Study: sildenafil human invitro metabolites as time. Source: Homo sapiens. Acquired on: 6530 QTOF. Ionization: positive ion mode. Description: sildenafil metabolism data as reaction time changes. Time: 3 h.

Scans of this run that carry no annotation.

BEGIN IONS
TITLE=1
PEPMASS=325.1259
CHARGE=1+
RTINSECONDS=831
100.9296 51
118.9189 75
129.0583 58
133.0287 30
176.8841 35
190.0172 34
202.9073 48
204.9018 32
206.8959 27
209.8558 35
222.0752 48
222.8700 29
249.0855 79
289.0553 38
290.1048 100
291.1095 97
297.0664 48
298.0675 38
END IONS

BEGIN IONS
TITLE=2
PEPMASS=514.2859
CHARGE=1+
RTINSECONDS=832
100.0465 100
100.0883 12
118.0694 8
177.1063 26
231.0937 13
295.0636 12
313.8251 6
315.6814 11
323.0362 9
336.8289 20
378.1945 14
381.7079 15
387.0384 11
471.8226 5
484.3727 19
493.9717 6
498.1557 5
506.9506 5
END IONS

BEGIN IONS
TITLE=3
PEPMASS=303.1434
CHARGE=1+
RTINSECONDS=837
100.0449 100
102.9435 38
110.0579 26
116.8680 31
117.8894 12
129.8969 12
133.0626 19
143.0073 37
143.0845 34
144.0202 16
161.9334 11
162.0770 54
189.0508 19
195.0382 28
195.0688 17
198.8869 52
216.0344 44
217.0446 32
END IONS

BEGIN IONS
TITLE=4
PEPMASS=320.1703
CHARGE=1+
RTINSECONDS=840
100.0445 100
100.9694 18
101.0476 12
111.8870 6
112.0792 8
125.0506 13
140.9563 10
158.0561 9
159.0725 5
161.8972 13
170.9518 10
175.1339 7
202.9048 9
212.8610 8
220.9151 36
223.8321 21
258.8656 11
282.8687 13
END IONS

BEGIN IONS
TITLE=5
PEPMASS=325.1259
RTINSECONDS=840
101.0350 39
136.8753 41
155.0559 42
169.0720 46
202.9038 88
208.0557 100
209.0561 35
214.8516 31
220.9190 40
223.0744 95
224.0846 43
231.0833 34
232.8470 39
243.0948 31
249.0843 49
250.0725 42
257.0367 29
291.1131 38
END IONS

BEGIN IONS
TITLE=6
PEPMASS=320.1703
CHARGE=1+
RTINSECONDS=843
100.0461 100
100.1119 10
101.0536 32
114.9758 36
143.0807 7
144.8706 23
144.9090 12
146.0560 35
150.8938 24
152.8772 8
156.8875 18
161.8972 35
188.9013 14
196.8571 14
202.9014 43
214.8576 48
260.8387 8
287.7385 21
END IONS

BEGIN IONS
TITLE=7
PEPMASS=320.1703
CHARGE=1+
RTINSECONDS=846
100.0474 100
101.0484 11
104.0698 12
112.9653 27
113.0608 9
114.9886 13
122.0696 8
125.0584 46
148.8351 13
148.8656 7
152.9054 8
157.0954 20
159.8921 11
174.9647 18
202.9078 16
204.9012 12
220.9233 8
246.8303 12
END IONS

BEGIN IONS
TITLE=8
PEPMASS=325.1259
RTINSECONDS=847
107.0838 65
115.9789 46
129.0542 63
135.1113 67
169.0829 35
169.8513 65
179.9340 59
202.0609 43
202.9130 100
217.0250 29
223.0792 95
243.0133 26
249.1336 49
263.0960 44
276.0840 29
290.1078 54
291.1128 72
292.1086 88
END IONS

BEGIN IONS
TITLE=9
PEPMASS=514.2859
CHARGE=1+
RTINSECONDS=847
100.0463 100
101.8778 5
129.0900 27
140.0705 18
161.0858 12
186.9512 5
198.9313 29
250.8882 12
275.1081 15
295.0919 38
326.9714 5
329.8265 9
360.8327 17
364.1690 24
364.2810 6
419.6561 5
440.7396 4
469.9464 7
END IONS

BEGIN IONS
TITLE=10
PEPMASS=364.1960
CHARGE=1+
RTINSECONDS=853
100.0502 19
121.1261 7
136.9214 29
150.9629 11
156.8938 16
186.9121 8
198.8878 36
198.9424 9
202.8904 14
214.8550 100
232.8851 17
235.8117 70
256.0882 29
260.8357 34
261.1864 7
273.7709 9
281.8018 12
330.9102 21
END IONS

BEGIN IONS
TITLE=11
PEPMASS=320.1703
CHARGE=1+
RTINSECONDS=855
100.0508 100
100.0840 11
100.9851 28
102.0623 21
117.0661 48
125.0572 45
128.8741 46
144.9182 14
147.1016 14
157.1039 21
184.9038 71
184.9656 12
186.1751 20
202.9227 47
215.8589 26
245.8773 17
262.9257 12
277.9510 23
END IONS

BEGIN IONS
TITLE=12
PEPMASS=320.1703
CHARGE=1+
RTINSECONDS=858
100.0488 100
101.0437 53
102.9384 9
120.9495 25
121.0216 35
125.0610 9
140.9109 32
140.9455 52
153.0898 21
173.0568 17
184.8938 47
202.9117 41
215.8537 16
220.9203 43
230.9019 9
249.8076 23
250.1184 7
257.1137 7
END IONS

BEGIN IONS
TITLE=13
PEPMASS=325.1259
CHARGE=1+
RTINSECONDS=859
113.9522 4
118.0720 11
120.9176 31
126.1205 11
128.0463 8
136.8766 6
147.8923 11
152.9068 45
160.9075 12
186.9099 14
188.0726 16
202.9058 100
214.8582 14
220.9182 31
223.0799 12
251.0621 27
257.0283 6
262.9008 5
END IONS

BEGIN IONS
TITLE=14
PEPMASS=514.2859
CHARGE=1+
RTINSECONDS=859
100.0465 100
131.0858 13
136.0354 25
140.0699 27
157.1306 13
238.9757 7
239.9606 9
253.9600 12
260.7922 8
294.7466 9
323.7991 28
355.8578 6
375.7620 20
378.7493 38
382.7820 19
400.7844 16
410.3286 12
442.0998 6
END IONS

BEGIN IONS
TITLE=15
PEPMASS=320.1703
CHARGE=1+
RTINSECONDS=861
100.0458 100
100.1400 9
120.9528 19
125.0597 13
142.9037 6
144.9023 16
156.8865 11
156.9203 6
159.8935 18
172.8571 3
176.0726 9
200.9365 4
202.9093 28
205.1093 11
218.9904 33
219.1808 5
222.8445 4
235.9046 12
END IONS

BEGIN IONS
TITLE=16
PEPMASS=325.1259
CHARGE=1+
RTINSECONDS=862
115.0523 34
118.9199 8
128.9513 28
136.9333 8
140.9544 7
144.8760 19
151.9958 11
157.0860 9
176.9143 9
184.8899 48
187.8726 46
202.9115 100
203.8518 13
214.8439 8
220.9269 16
220.9593 9
226.8138 7
287.7294 44
END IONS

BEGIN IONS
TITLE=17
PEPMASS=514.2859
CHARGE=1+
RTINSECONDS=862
100.0490 100
101.0555 19
117.0520 7
143.0762 7
143.1022 6
173.0792 30
215.0990 4
216.9029 7
223.1492 9
242.1100 5
294.2517 16
298.1757 5
304.8549 7
313.0438 7
315.2193 8
315.2571 4
338.7729 9
359.7783 8
END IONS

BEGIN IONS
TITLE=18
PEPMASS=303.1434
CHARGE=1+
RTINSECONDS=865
103.9408 30
113.9768 26
118.9117 39
120.9498 19
123.0840 68
126.9025 34
126.9937 26
128.9390 23
137.0607 19
138.9346 24
140.9503 47
143.0313 83
144.8690 26
151.0734 21
161.0531 100
169.0218 49
202.8969 41
217.0385 23
END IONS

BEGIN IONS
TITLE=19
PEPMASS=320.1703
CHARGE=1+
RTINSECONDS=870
100.0483 100
100.1116 7
118.9188 48
125.0551 17
144.9218 18
152.8965 24
156.0941 9
159.8922 25
164.9046 5
170.9201 31
182.9065 15
185.0898 12
202.9077 88
210.8731 10
215.8661 38
220.9089 15
244.9146 7
280.9009 8
END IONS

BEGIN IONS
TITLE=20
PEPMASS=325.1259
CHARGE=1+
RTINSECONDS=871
100.0475 27
119.0825 27
128.8667 6
156.8960 29
157.0859 4
162.8997 13
164.8694 13
174.1301 5
184.8847 16
201.0057 9
202.9104 100
214.8561 18
232.8633 14
246.8734 6
262.2197 5
267.8379 6
286.9065 12
316.8162 4
END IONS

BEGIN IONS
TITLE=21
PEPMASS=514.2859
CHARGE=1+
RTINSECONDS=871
100.0479 100
100.9589 13
113.0146 7
117.0589 95
153.9240 29
177.0381 7
189.0443 12
227.2632 10
259.9926 7
285.1638 11
303.8165 6
306.3759 6
311.8279 20
342.8073 14
350.9028 9
352.6985 7
357.1164 6
423.0232 35
END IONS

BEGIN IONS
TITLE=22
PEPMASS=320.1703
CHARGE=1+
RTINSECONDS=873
100.0473 100
100.9776 6
101.0484 37
133.0690 10
136.9318 13
152.0531 24
183.9102 15
184.8879 19
189.0441 13
189.1847 10
202.9075 63
203.9110 8
205.0380 9
220.9127 30
244.8939 11
253.3183 7
256.8107 20
256.8452 10
END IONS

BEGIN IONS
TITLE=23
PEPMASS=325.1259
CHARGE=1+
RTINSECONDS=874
105.0677 12
111.0420 9
117.0663 57
126.8701 51
136.9164 47
160.9296 50
174.1501 41
179.9580 46
185.0833 28
188.9077 34
202.9150 100
208.0792 11
208.1058 8
220.9132 25
222.9229 30
232.8694 50
244.8747 8
291.8447 27
END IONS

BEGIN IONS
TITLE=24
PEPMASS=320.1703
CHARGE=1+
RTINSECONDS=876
100.0479 100
100.9285 6
102.0404 8
109.0945 10
125.0575 12
132.9243 13
145.0947 9
173.9178 3
177.0155 12
193.0743 15
202.9221 5
203.2109 3
207.0803 3
216.8986 8
220.9136 9
244.8657 3
256.1231 4
256.8187 6
END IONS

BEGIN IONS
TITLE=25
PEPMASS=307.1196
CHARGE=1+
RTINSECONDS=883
101.0580 41
115.9516 16
120.0878 26
127.0302 47
130.9845 41
133.0606 18
145.0027 47
146.0340 26
150.9783 24
153.0652 41
154.9193 18
160.0849 24
160.9017 33
161.0576 53
202.0176 26
202.9035 100
211.8757 21
215.0755 35
END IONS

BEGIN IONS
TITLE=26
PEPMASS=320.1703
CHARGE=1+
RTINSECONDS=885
100.0483 100
101.0465 35
111.0436 27
114.9400 45
125.9582 17
126.0601 48
127.0886 26
140.9528 34
143.9292 13
173.0667 16
184.9106 14
187.0030 29
200.9322 35
202.8172 19
202.9089 49
240.0295 13
257.7844 18
274.8415 21
END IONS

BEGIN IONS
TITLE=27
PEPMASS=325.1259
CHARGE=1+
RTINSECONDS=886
134.8873 18
139.0744 10
154.9624 13
154.9831 10
159.1151 18
162.1107 36
162.9104 8
176.8819 29
187.8693 46
188.9024 52
192.9413 20
202.9094 89
214.8624 27
220.9137 100
221.1004 12
242.1014 12
242.1420 8
249.0840 11
END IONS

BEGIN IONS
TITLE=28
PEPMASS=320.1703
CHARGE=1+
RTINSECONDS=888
100.0480 100
100.1059 12
106.0338 39
106.0976 6
112.9624 27
125.0595 25
136.9311 6
146.9212 13
151.0090 9
151.0344 5
184.8834 11
198.0483 9
202.9090 7
214.8709 7
216.8508 27
237.8709 21
262.1749 6
299.0681 7
END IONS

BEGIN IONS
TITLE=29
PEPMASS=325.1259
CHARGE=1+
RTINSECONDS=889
100.0248 16
100.0609 3
121.9857 10
137.1192 6
138.9548 3
140.9566 7
160.1132 12
165.0715 4
172.8792 4
177.8750 3
188.9064 5
190.0774 13
202.9070 100
202.9741 3
252.9149 3
260.7972 3
308.7704 3
321.7254 3
END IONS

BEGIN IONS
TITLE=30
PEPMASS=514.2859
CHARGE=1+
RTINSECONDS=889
100.0505 100
101.0588 11
121.0784 6
157.0569 55
159.0416 7
161.0751 10
238.0466 7
255.1370 24
274.9594 22
316.7870 23
316.8435 8
328.8233 35
332.7635 5
352.4255 7
365.8080 16
370.7235 14
375.0880 41
388.7372 9
END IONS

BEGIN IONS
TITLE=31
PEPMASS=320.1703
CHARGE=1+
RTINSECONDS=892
100.0439 100
102.0888 16
111.0928 21
122.9416 34
123.0847 30
125.0582 40
128.8702 27
130.9798 20
150.9035 29
151.0254 24
160.8996 10
168.9121 43
171.0686 15
172.9327 10
190.8482 16
205.8573 31
228.8715 31
244.8693 10
END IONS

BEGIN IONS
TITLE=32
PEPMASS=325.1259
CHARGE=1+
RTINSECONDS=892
131.0854 57
131.1180 24
157.0962 13
162.8614 72
164.8703 26
187.9402 100
189.1768 10
202.9057 82
215.1264 48
215.1834 9
220.9264 54
221.1017 10
228.8762 28
239.8953 11
280.8813 26
280.9257 13
319.8369 11
END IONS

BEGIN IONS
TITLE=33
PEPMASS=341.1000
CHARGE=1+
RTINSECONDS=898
100.1033 8
107.0868 4
114.0093 13
117.8654 100
117.9615 5
117.9958 8
139.0175 3
164.9045 2
165.0051 4
165.0753 10
177.8654 9
182.9225 5
202.9093 21
204.9042 9
214.8263 19
220.9131 12
288.1290 2
294.7347 5
END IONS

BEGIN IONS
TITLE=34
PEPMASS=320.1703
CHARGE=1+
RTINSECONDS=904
100.0472 100
101.1187 11
102.9434 33
113.8951 40
119.0386 18
120.9244 21
125.0502 13
129.0920 11
140.9076 17
150.8360 22
160.9235 12
185.0469 18
185.1488 7
189.0010 18
189.0280 11
202.9099 48
205.8848 15
220.9146 24
END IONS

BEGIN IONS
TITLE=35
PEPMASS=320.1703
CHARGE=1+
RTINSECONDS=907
100.0461 100
100.0970 4
118.0849 4
125.9616 17
135.0398 17
144.9176 3
152.9456 9
152.9938 11
172.9282 8
175.0645 13
179.0737 11
182.1506 5
184.8906 3
202.9033 41
215.0816 18
220.9210 3
239.7363 3
261.2226 3
END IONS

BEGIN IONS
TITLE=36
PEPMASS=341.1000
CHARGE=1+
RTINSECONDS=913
129.0010 15
141.1323 5
165.0536 35
167.0667 5
172.8560 12
181.8518 6
189.8617 33
198.8118 5
202.9107 100
202.9898 7
204.9113 6
221.9695 7
246.8632 24
254.1637 8
266.3112 7
END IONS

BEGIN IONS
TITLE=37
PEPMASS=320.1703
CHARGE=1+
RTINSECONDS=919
100.0460 100
101.0638 14
112.9009 19
116.8696 7
120.9528 17
125.0570 47
126.0575 25
126.1527 4
128.9421 27
148.0472 19
161.8654 34
168.9001 8
172.1724 5
184.8949 17
184.9266 7
202.9071 45
202.9855 5
220.9131 4
END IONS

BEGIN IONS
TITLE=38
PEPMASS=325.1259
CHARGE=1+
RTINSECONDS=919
100.9265 11
138.0204 32
154.0791 22
154.1226 8
164.8274 11
165.8705 36
167.0707 7
177.9550 6
179.9961 10
183.0952 6
186.9104 37
191.0139 7
198.9046 7
204.9077 21
220.9156 100
227.1565 31
232.8620 30
262.0551 6
END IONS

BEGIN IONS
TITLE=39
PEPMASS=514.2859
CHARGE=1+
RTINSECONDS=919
100.0452 23
109.8692 7
117.0548 31
126.1515 6
139.0468 10
144.1364 6
161.0851 19
190.0628 66
191.0434 6
207.0059 100
232.0700 13
243.8847 12
283.1127 28
306.3559 7
321.9600 7
379.7452 10
420.7803 7
439.6855 15
END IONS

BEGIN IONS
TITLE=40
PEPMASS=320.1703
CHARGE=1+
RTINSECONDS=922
100.0176 11
100.0473 100
101.0590 6
113.0298 4
125.0207 7
129.0484 25
134.9318 5
144.0216 13
147.1103 7
164.8374 3
184.8940 16
201.9246 5
202.8022 4
202.9057 7
204.9173 13
257.0459 9
273.8259 19
288.0873 3
END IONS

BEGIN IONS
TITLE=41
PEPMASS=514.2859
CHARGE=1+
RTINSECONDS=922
100.0478 100
117.0526 30
121.0680 11
154.0884 20
257.8257 12
276.8739 58
277.0675 6
290.0439 8
329.8450 18
349.3623 10
353.7384 10
358.7366 21
371.3844 7
400.7239 42
437.0692 7
438.3532 8
494.5189 7
511.5687 9
END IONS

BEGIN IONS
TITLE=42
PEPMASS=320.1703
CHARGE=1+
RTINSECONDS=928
100.0459 100
109.1005 27
109.9657 18
110.0021 5
121.0320 5
123.0487 10
125.0587 24
132.8777 5
132.9161 8
136.9177 28
157.0092 21
159.8994 29
172.9390 14
176.1575 4
199.1097 12
202.9054 43
256.8711 7
262.8830 14
END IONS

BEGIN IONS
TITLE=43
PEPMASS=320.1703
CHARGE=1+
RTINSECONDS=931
100.0477 100
100.9905 36
101.9816 5
118.9440 23
128.9389 11
128.9862 4
134.9597 24
142.0681 9
142.0959 6
152.9030 25
153.0192 5
179.7809 7
182.9284 4
202.9039 16
220.9143 5
242.8741 5
244.2685 7
258.8704 7
END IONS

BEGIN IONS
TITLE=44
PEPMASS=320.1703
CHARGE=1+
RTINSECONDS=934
100.0467 100
101.0500 34
103.0696 29
104.8978 7
122.9547 43
134.0393 7
158.9882 8
159.8956 40
163.9025 8
164.9854 15
172.0741 35
200.9206 10
202.8709 11
202.9143 9
204.9005 28
225.0849 12
233.0435 12
276.7815 10
END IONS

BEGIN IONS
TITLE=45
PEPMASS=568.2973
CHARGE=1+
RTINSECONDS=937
100.0502 54
125.0575 100
126.0692 16
184.0735 58
201.0823 17
218.9421 16
229.9282 43
297.1472 22
325.1417 24
354.7836 14
357.8401 60
359.7822 14
389.1915 22
400.7695 16
405.1122 14
409.7714 18
442.2438 27
465.2158 28
END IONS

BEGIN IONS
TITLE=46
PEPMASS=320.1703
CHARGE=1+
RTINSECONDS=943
100.0451 100
100.0897 8
103.0381 30
103.9515 8
111.8965 5
125.0592 14
125.9411 13
150.8830 18
156.8887 8
182.9254 9
184.8995 20
195.0746 7
202.9037 90
212.8625 7
214.8604 22
214.8950 10
215.8673 11
220.9127 19
END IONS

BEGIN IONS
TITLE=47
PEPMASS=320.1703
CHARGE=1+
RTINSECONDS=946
100.0501 100
101.0547 10
102.9243 21
104.9361 8
125.1260 3
130.9867 5
134.8934 12
146.8924 7
152.8954 7
178.9263 3
184.8909 6
186.9056 9
192.9229 17
202.8820 6
212.8636 10
214.8538 19
234.7583 3
284.7893 15
END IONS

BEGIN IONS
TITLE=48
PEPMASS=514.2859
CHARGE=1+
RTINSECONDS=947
100.0442 63
120.0778 24
124.1227 7
143.8971 10
146.9169 9
171.2198 17
194.8563 50
213.9564 8
223.0654 45
243.9091 100
250.8266 21
251.0628 26
276.0491 9
323.0616 8
329.7860 53
387.9080 8
396.8351 9
413.1938 21
END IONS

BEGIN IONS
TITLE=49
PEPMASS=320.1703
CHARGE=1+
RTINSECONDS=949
100.0465 100
101.0454 17
102.0505 10
112.9578 4
115.0823 8
125.0619 5
127.8672 8
128.9496 11
133.0465 7
144.9370 7
155.0519 5
157.8737 14
157.9021 6
160.8876 13
171.0637 8
184.8950 9
188.9142 6
202.9066 22
END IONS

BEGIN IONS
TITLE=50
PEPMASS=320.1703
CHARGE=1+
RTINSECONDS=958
100.0494 100
115.0377 31
117.9470 6
118.9224 15
125.0569 25
134.0599 11
138.9313 15
139.0734 12
153.9060 9
160.8374 11
189.9948 5
200.9165 7
202.8463 8
202.9014 19
204.8880 28
220.9132 71
242.8927 13
277.1914 4
END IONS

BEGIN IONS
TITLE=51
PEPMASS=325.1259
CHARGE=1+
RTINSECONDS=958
100.9963 27
111.8833 29
118.9200 17
118.9761 6
139.0710 21
143.0605 6
161.0412 47
162.8745 9
169.1139 6
172.9593 12
192.9301 21
202.9117 100
211.1370 8
220.8668 32
220.9213 52
227.8761 7
244.8868 10
249.0031 19
END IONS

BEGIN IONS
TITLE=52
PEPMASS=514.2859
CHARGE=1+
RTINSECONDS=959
100.0494 45
101.0517 26
117.0565 15
143.0791 20
149.1460 28
160.0800 11
190.9837 47
191.0989 7
219.0535 100
264.2926 7
285.8208 43
303.0075 9
306.8764 7
322.2357 80
322.3231 12
401.1456 18
470.7730 9
505.5273 7
END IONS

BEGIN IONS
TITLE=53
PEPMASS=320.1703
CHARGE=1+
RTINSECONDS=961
100.0468 100
111.0759 10
112.0767 13
117.0646 8
118.0841 17
125.0627 8
144.0439 12
160.8771 16
171.0629 23
171.8725 15
172.9278 20
172.9625 11
184.9039 14
186.9082 13
202.9070 35
220.8852 21
232.8657 21
244.8716 22
END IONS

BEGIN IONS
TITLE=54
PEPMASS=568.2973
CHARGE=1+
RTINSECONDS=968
100.0473 100
113.0589 13
113.1045 9
171.0610 42
184.0625 12
188.0321 19
197.0722 15
201.1221 64
267.0477 44
267.7083 9
311.7735 11
312.7841 12
322.0578 9
322.7514 8
385.2475 43
410.9304 20
467.3312 8
499.0358 8
END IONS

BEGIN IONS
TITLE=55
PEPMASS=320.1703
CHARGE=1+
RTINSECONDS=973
100.0464 100
112.8964 39
120.9310 8
124.9349 33
125.0599 12
129.0708 31
141.8780 37
143.0828 38
148.1221 10
160.1459 6
167.0676 33
176.9303 17
200.9194 37
202.9055 27
220.9270 11
277.8662 6
283.9013 8
299.9223 8
END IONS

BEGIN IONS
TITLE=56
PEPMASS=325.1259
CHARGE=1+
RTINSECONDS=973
100.0416 35
104.0724 47
104.1237 9
152.8321 18
156.0894 16
177.8355 5
202.9017 100
211.1785 5
214.8596 45
220.9191 36
229.0182 5
251.9418 7
253.1001 13
278.2360 5
END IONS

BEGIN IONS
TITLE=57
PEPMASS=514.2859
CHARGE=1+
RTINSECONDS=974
100.0458 100
117.0578 11
171.1050 74
180.8997 5
184.9310 48
205.0819 10
256.9090 4
275.9974 25
289.3085 45
296.3574 4
334.8213 18
348.7616 52
370.7994 25
370.8909 6
379.7509 4
404.7346 9
459.1012 7
466.2478 5
END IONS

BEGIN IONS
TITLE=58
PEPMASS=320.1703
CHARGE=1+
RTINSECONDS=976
100.0479 100
101.0602 29
101.9642 16
107.8952 13
115.0033 12
120.1594 25
120.9535 27
125.0691 10
140.9510 20
144.0933 27
158.9339 35
172.9378 12
184.9015 58
189.0936 32
200.9410 12
220.9190 24
263.1371 12
280.3215 14
END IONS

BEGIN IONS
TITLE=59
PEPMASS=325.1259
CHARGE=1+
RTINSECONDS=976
113.9747 14
118.9250 26
127.0091 21
136.8753 24
144.8498 6
147.0012 32
147.0828 9
148.8848 6
156.9518 10
162.8806 14
163.8957 10
178.9456 8
202.9106 100
203.0874 6
212.8717 34
220.9260 32
288.7123 7
320.0629 6
END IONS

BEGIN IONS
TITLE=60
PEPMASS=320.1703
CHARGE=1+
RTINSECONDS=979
100.0506 100
100.1116 6
101.0424 65
101.1060 6
125.0544 56
133.0949 40
133.1271 7
143.0341 17
150.8449 6
156.0895 24
158.1021 10
159.8972 21
184.8963 10
189.9317 26
194.8883 7
202.8985 13
220.9256 9
245.0533 8
END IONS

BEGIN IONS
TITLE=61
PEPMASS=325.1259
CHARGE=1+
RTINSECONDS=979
125.0560 25
128.8838 6
131.0839 35
142.9153 13
165.0596 16
166.9580 39
167.0740 20
170.8625 18
170.8903 7
173.1540 7
180.8980 45
180.9403 7
184.8967 100
202.9028 16
221.2616 11
262.8814 6
280.1718 17
280.2076 9
END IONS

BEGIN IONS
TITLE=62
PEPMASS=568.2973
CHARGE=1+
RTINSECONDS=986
100.0467 66
101.1098 16
101.1274 12
120.0779 64
171.0654 17
181.1322 44
184.0696 100
210.9797 67
219.0750 50
219.1274 9
227.1311 33
286.1286 41
328.8470 27
358.7610 28
384.8455 12
426.0750 32
543.9261 40
551.2648 21
END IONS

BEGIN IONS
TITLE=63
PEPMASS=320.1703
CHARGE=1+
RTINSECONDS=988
100.0471 100
101.0444 13
124.0371 11
125.0363 4
137.0786 8
151.8889 8
158.9246 5
159.8893 6
172.9253 12
182.9071 5
186.9200 8
190.0751 4
190.1137 4
202.9057 39
203.0312 4
204.9061 11
225.8690 5
229.0639 4
END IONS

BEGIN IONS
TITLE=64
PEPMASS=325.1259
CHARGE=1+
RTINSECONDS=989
109.0547 4
112.9652 15
124.1529 4
131.0056 8
134.9148 12
178.9870 11
201.8593 19
202.9057 100
214.8459 8
214.8775 5
220.9216 52
220.9812 4
227.8754 17
244.8728 15
244.9176 7
263.1510 11
291.8431 5
292.2834 4
END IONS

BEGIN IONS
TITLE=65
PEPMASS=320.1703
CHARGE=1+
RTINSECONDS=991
100.0478 100
101.0446 7
101.0654 5
109.0607 4
116.0595 12
125.0579 17
158.8988 12
182.9120 17
184.8916 42
198.9266 5
201.9211 11
202.9027 28
214.8561 12
220.8436 13
220.8791 5
238.9487 6
294.7861 8
297.7704 7
END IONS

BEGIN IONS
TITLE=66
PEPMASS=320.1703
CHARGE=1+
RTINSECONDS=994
100.0461 100
100.1342 6
101.0562 43
115.9335 29
125.0532 38
152.1117 23
152.9059 18
155.0157 11
159.9002 7
162.9107 20
186.1087 7
186.9279 24
202.9067 30
204.9445 23
212.1063 27
213.0878 30
220.0690 13
220.9083 12
END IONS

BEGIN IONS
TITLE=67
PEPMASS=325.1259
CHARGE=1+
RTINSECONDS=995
101.9139 8
105.0293 24
109.0473 23
116.0500 35
120.9583 17
122.0860 23
138.0835 10
144.9223 12
165.0517 10
167.9916 13
189.0901 17
202.9125 100
216.7454 14
222.0725 48
234.0764 9
238.9485 12
247.0912 22
301.8833 11
END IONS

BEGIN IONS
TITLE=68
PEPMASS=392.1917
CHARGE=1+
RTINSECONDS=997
100.0460 100
111.0502 16
127.0383 6
136.9308 24
148.0147 13
188.9057 8
188.9463 7
194.9249 11
215.8569 6
230.8683 19
231.8552 9
232.8662 10
249.8120 8
258.8210 10
271.8020 13
287.8106 14
340.8591 6
377.1520 10
END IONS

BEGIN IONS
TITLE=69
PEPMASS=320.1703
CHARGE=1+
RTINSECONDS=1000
100.0468 70
101.0614 25
111.0415 15
128.9537 8
140.9153 13
143.0058 14
144.9176 17
144.9531 7
166.9463 66
179.0910 16
183.1112 23
184.9058 23
187.8602 11
188.9705 6
202.9035 100
217.8100 7
231.9034 7
284.9699 6
END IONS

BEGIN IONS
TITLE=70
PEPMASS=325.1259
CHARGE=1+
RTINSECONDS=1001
105.9542 9
109.0428 100
110.0491 37
124.9688 11
145.0283 8
153.0551 14
176.8794 9
194.8708 7
202.9081 7
204.9008 10
208.0555 8
220.9210 33
221.0768 6
222.0790 9
235.0848 15
246.0742 12
248.0753 11
312.1613 7
END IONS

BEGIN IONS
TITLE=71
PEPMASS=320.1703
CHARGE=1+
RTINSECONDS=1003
100.0478 100
110.0113 13
117.0666 18
117.1026 4
120.0765 13
120.9559 5
122.8316 25
125.0567 10
127.0352 9
130.8809 7
159.9009 5
172.0910 5
184.9104 17
202.9170 7
220.9201 16
226.9092 6
260.8954 19
298.0351 10
END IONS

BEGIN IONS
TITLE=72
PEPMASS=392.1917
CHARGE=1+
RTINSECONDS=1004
100.0434 44
100.0726 10
118.9155 14
120.0682 6
143.0845 34
174.9500 11
178.9714 28
180.0960 7
200.9506 20
210.0994 19
231.9124 12
232.8712 100
248.9883 7
270.8128 21
274.8333 31
302.8343 10
323.1680 6
371.3535 6
END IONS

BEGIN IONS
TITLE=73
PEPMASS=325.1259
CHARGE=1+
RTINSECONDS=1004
109.0456 100
116.0498 10
128.0594 15
134.9087 15
135.0585 11
136.8746 20
144.0427 13
188.9344 18
198.9960 10
202.9004 9
206.9438 14
215.0842 24
222.0510 8
227.0750 13
234.0737 35
240.0688 22
247.0726 12
248.0921 20
END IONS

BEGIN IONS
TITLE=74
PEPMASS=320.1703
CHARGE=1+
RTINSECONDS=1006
100.0471 100
101.0500 35
114.9470 5
121.0401 3
126.9774 5
127.0526 3
128.9408 3
140.9488 11
145.0361 3
152.8973 11
161.8983 5
180.8451 12
184.8935 42
184.9937 4
185.0540 3
200.8759 5
202.9103 25
220.9157 5
END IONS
